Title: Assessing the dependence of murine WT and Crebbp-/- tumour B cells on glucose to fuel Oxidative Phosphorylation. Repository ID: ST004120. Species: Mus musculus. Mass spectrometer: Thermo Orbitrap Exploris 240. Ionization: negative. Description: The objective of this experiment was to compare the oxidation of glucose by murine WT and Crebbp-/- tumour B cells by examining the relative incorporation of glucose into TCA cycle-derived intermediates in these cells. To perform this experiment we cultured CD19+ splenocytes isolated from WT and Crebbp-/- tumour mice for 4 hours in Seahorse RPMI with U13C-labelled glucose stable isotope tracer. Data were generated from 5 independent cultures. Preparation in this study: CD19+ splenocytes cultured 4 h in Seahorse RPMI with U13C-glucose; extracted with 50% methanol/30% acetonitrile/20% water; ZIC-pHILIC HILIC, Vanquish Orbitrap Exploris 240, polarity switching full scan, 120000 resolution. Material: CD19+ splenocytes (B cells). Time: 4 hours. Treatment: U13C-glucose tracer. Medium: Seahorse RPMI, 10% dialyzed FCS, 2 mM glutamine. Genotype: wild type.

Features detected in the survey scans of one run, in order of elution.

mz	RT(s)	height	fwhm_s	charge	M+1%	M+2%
345.060	339	3.5e4	66	-	-	-
292.016	340	4.1e4	63	-	-	-
312.972	342	6.5e4	63	-	-	-
139.007	343	3.1e5	141	-	-	-
78.919	344	4.3e5	4	-	-	-
378.146	344	7.4e4	126	-	-	-
80.917	345	6.7e5	5	-	-	-
116.072	345	1.1e5	15	-	-	-
298.087	346	2.8e5	15	-	-	-
74.025	347	9.7e4	10	-	-	-
335.210	347	9.5e4	14	-	-	-
172.000	347	4.0e4	50	-	-	-
96.985	347	3.8e4	155	-	-	-
165.019	348	3.2e5	92	-	-	-
106.041	348	2.2e5	4	-	-	-
123.116	348	9.2e4	12	-	-	-
366.035	348	8.8e4	90	-	-	-
166.059	348	5.7e4	75	-	-	-
358.142	348	4.4e4	90	-	-	-
127.051	348	3.4e4	191	-	-	-
200.023	349	8.4e4	13	-	-	-
172.993	349	5.5e4	99	-	-	-
292.005	350	1.1e5	13	-	-	-
255.882	350	8.9e4	14	-	-	-
270.946	351	4.1e5	15	-	-	-
142.917	351	1.9e5	13	-	-	-
463.127	351	7.5e4	14	-	-	-
256.879	351	7.1e4	13	-	-	-
269.961	351	3.9e4	13	-	-	-
272.944	352	4.0e5	15	1	9	-
332.859	352	3.0e5	14	1	16	11
330.861	352	2.7e5	14	1	15	-
140.919	352	1.8e5	13	-	-	-
253.884	352	9.2e4	13	-	-	-
312.851	352	3.3e4	8	-	-	-
290.007	353	1.3e5	11	-	-	-
222.765	353	6.0e4	15	-	-	-
224.763	353	5.3e4	14	-	-	-
399.124	353	4.7e4	83	-	-	-
183.082	354	2.6e5	9	-	-	-
90.971	354	1.3e5	65	-	-	-
272.019	354	9.1e4	91	-	-	-
194.940	354	7.0e4	76	-	-	-
74.025	355	9.0e4	7	-	-	-
461.129	355	8.1e4	15	-	-	-
320.896	356	4.2e4	93	-	-	-
168.059	356	4.1e4	213	-	-	-
106.041	356	3.9e5	4	-	-	-
109.041	356	1.4e5	4	-	-	-
83.025	356	1.1e5	4	-	-	-
91.030	356	6.6e4	6	-	-	-
166.050	356	5.6e4	22	-	-	-
312.011	357	6.1e4	83	-	-	-
266.038	357	4.1e4	69	-	-	-
305.994	357	3.8e4	60	-	-	-
206.047	358	4.6e5	208	1	7	6
250.037	358	1.6e5	207	-	-	-
313.931	358	9.8e4	55	-	-	-
310.902	358	8.6e4	15	-	-	-
167.054	358	6.8e4	213	-	-	-
166.050	358	6.5e4	23	-	-	-
395.090	358	4.6e4	75	-	-	-
96.977	360	1.4e5	188	-	-	-
240.022	360	5.0e4	29	-	-	-
151.061	360	4.3e4	10	-	-	-
156.078	360	3.9e4	10	-	-	-
173.957	361	1.4e5	70	1	16	-
174.955	362	9.9e4	75	-	-	-
154.947	363	2.7e5	79	-	-	-
288.021	363	8.3e4	7	-	-	-
325.144	363	6.7e4	8	-	-	-
114.056	364	4.0e5	11	1	6	-
106.041	364	1.5e5	9	-	-	-
166.023	365	3.4e4	76	-	-	-
226.009	367	6.7e4	6	-	-	-
264.005	367	4.1e4	5	-	-	-
224.013	368	3.0e5	7	-	-	-
435.101	368	6.2e4	7	-	-	-
316.880	368	5.4e4	7	-	-	-
523.996	370	4.8e4	9	-	-	-
172.830	370	4.6e4	11	-	-	-
74.025	371	1.0e5	14	-	-	-
171.831	371	6.9e4	8	-	-	-
542.007	371	5.7e4	11	-	-	-
173.829	371	4.2e4	20	-	-	-
166.051	371	3.8e4	5	-	-	-
446.019	371	3.6e4	14	-	-	-
169.834	371	2.4e5	17	-	-	-
668.233	371	1.1e5	16	1	30	-
168.836	371	4.7e4	14	-	-	-
74.962	371	4.4e4	23	-	-	-
137.987	371	4.4e4	57	-	-	-
189.077	371	4.1e4	46	-	-	-
192.023	371	4.0e4	151	-	-	-
179.035	371	3.7e4	38	-	-	-
544.004	371	3.5e4	6	-	-	-
217.072	371	3.3e4	19	-	-	-
134.895	372	6.2e5	8	-	-	-
167.837	372	2.4e5	19	-	-	-
136.892	372	2.3e5	4	-	-	-
208.986	372	2.2e5	16	-	-	-
268.901	372	1.9e5	9	-	-	-
184.062	372	1.8e5	94	-	-	-
173.009	372	1.6e5	16	-	-	-
140.072	372	1.6e5	78	-	-	-
215.056	372	1.4e5	70	-	-	-
346.879	372	1.3e5	4	-	-	-
310.130	372	1.2e5	37	1	22	-
133.051	372	1.1e5	12	-	-	-
135.895	372	8.9e4	5	-	-	-
209.030	372	8.8e4	55	-	-	-
292.891	372	7.5e4	11	-	-	-
370.867	372	6.7e4	10	-	-	-
228.009	372	5.7e4	13	-	-	-
365.889	372	4.9e4	10	-	-	-
189.040	372	4.8e4	35	-	-	-
327.109	372	3.9e4	17	-	-	-
201.113	372	3.7e4	33	-	-	-
269.901	372	3.5e4	7	-	-	-
293.997	372	3.4e4	10	-	-	-
175.061	372	3.4e4	89	-	-	-
294.993	373	1.4e5	12	-	-	-
201.077	373	1.0e5	79	-	-	-
187.098	373	8.4e4	23	-	-	-
270.898	373	7.8e4	9	-	-	-
329.153	373	7.0e4	10	-	-	-
244.119	373	6.9e4	17	-	-	-
311.114	373	6.7e4	12	-	-	-
422.159	373	6.1e4	13	-	-	-
329.124	373	5.1e4	26	-	-	-
275.098	373	5.0e4	9	-	-	-
216.088	373	4.9e4	18	-	-	-
388.877	373	4.2e4	8	-	-	-
201.040	373	3.9e4	64	-	-	-
650.139	373	3.5e4	7	-	-	-
281.151	373	3.3e4	111	-	-	-
195.811	374	6.8e5	5	-	-	-
417.180	374	6.3e5	12	1	20	35
199.805	374	4.3e5	5	-	-	-
147.030	374	2.6e5	68	-	-	-
226.013	374	1.4e5	12	-	-	-
242.103	374	1.1e5	11	-	-	-
132.954	374	9.0e4	10	-	-	-
234.921	374	7.5e4	12	-	-	-
208.928	374	6.9e4	11	-	-	-
519.097	374	5.8e4	14	-	-	-
670.230	374	5.3e4	14	-	-	-
208.941	374	4.9e4	8	-	-	-
577.056	374	4.6e4	15	-	-	-
786.147	374	3.9e4	11	-	-	-
316.140	374	3.8e4	15	-	-	-
190.036	374	3.8e4	15	-	-	-
162.842	374	3.6e4	7	-	-	-
366.016	374	3.6e4	9	-	-	-
206.031	374	3.5e4	7	-	-	-
203.056	374	3.3e4	25	-	-	-
457.145	375	4.2e5	18	1	17	41
515.104	375	3.1e5	15	-	-	-
130.957	375	2.2e5	9	-	-	-
212.928	375	2.0e5	12	-	-	-
273.101	375	1.2e5	11	-	-	-
328.169	375	1.0e5	11	-	-	-
246.054	375	8.5e4	5	-	-	-
421.930	375	8.4e4	14	-	-	-
308.057	375	8.2e4	56	-	-	-
365.968	375	8.0e4	15	-	-	-
726.192	375	6.5e4	15	-	-	-
164.035	375	6.0e4	73	-	-	-
204.051	375	5.9e4	7	-	-	-
244.023	375	4.5e4	14	-	-	-
330.166	375	4.4e4	11	-	-	-
347.138	375	4.4e4	15	-	-	-
326.125	375	4.1e4	19	-	-	-
229.997	375	3.8e4	11	-	-	-
246.049	375	3.7e4	11	-	-	-
287.912	376	3.8e5	11	1	9	40
364.889	376	2.1e5	11	-	-	-
337.898	376	1.2e5	14	-	-	-
573.062	376	1.2e5	14	-	-	-
229.072	376	1.1e5	15	-	-	-
366.886	376	1.0e5	11	-	-	-
308.010	376	9.5e4	17	-	-	-
290.906	376	8.6e4	11	-	-	-
171.832	376	8.3e4	11	-	-	-
338.895	376	7.5e4	10	-	-	-
728.188	376	5.2e4	15	-	-	-
152.884	376	5.1e4	13	-	-	-
217.108	376	4.4e4	14	-	-	-
312.145	376	3.8e4	14	-	-	-
631.021	376	3.5e4	8	-	-	-
276.932	377	6.9e5	22	-	-	-
517.100	377	2.5e5	15	1	16	-
188.093	377	1.7e5	14	-	-	-
575.059	377	1.3e5	14	-	-	-
233.924	377	1.2e5	12	-	-	-
146.046	377	7.3e4	17	-	-	-
319.990	377	6.7e4	16	-	-	-
423.927	377	5.0e4	12	-	-	-
633.018	377	4.7e4	13	-	-	-
377.948	377	4.4e4	10	-	-	-
